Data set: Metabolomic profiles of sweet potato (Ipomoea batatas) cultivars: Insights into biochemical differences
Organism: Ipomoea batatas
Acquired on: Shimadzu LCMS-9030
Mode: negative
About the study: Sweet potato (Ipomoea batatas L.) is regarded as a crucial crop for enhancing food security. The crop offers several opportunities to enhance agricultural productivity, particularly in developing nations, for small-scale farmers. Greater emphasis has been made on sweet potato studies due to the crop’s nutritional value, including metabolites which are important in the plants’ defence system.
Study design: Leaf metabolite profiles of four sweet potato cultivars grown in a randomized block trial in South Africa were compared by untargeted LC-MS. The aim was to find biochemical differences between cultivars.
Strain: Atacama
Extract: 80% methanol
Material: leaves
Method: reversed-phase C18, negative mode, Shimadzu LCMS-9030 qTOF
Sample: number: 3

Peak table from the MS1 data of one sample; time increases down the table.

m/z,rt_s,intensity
500.1002,244,1.1e3
545.1947,244,1.0e3
477.2351,244,2.3e3
397.1534,244,1.8e3
496.1942,244,1.6e3
465.1970,244,1.5e3
317.9157,244,1.4e3
957.1421,245,1.6e3
635.2359,245,1.2e3
445.2446,245,1.2e3
907.2363,245,4.0e3
765.2095,245,3.7e3
859.1064,245,1.9e3
509.2121,245,1.7e3
741.2495,245,1.2e3
317.0614,245,1.2e3
399.0098,245,9.8e2
462.9960,245,3.0e3
418.2170,245,1.5e3
457.1142,245,1.2e3
915.2046,245,1.9e3
767.2173,245,1.5e3
300.0270,245,1.3e3
396.4563,245,9.6e2
411.2032,246,2.2e3
827.0228,246,1.5e3
555.2086,246,1.3e3
573.9700,246,1.3e3
451.0611,246,3.2e3
845.3835,246,1.9e3
641.2479,246,1.6e3
915.2612,246,1.6e3
689.2478,246,1.1e3
869.1731,246,1.1e3
398.0100,246,3.7e3
829.3146,246,1.8e3
923.3576,246,1.6e3
931.3249,246,1.4e3
521.2237,246,1.3e3
571.9720,246,1.2e3
851.2078,246,1.1e3
437.1453,246,1.0e3
416.9902,246,4.2e3
545.1311,246,2.6e3
433.2448,246,2.1e3
727.2500,246,2.0e3
420.1970,246,1.9e3
949.2408,246,1.4e3
737.1740,246,1.2e3
429.1688,246,1.8e3
511.9661,246,1.5e3
652.2161,246,1.4e3
927.2594,246,1.2e3
627.1744,246,9.7e2
443.0486,247,2.1e3
867.3311,247,1.8e3
610.2083,247,1.2e3
449.1052,247,1.1e3
493.1120,247,3.4e3
249.0615,247,3.1e3
555.1899,247,2.6e3
383.1739,247,1.7e3
357.1225,247,1.7e3
637.2516,247,1.1e3
800.2920,247,1.0e3
465.1438,247,9.8e2
425.1498,247,9.6e2
368.1438,247,9.6e2
509.1067,247,4.3e3
845.2507,247,3.4e3
479.1176,247,3.4e3
435.1282,247,2.1e3
853.2246,247,2.0e3
557.1867,247,1.5e3
546.2081,247,1.1e3
474.9654,247,1.1e3
411.1318,247,2.0e3
875.2111,247,1.3e3
395.1490,247,1.2e3
523.1203,247,1.1e3
367.1407,248,3.3e3
827.2449,248,2.1e3
511.0560,248,1.7e3
829.2594,248,1.6e3
665.2985,248,1.5e3
497.1109,248,1.2e3
609.1898,248,1.1e3
537.1687,248,1.1e3
501.1381,248,1.1e3
839.2964,248,1.1e3
398.1321,248,3.0e3
473.0972,248,2.3e3
555.1819,248,1.8e3
465.2698,248,1.4e3
565.1955,248,1.3e3
655.2263,248,1.3e3
480.1212,248,1.1e3
601.1617,248,1.1e3
503.1198,248,9.9e2
854.2293,248,9.8e2
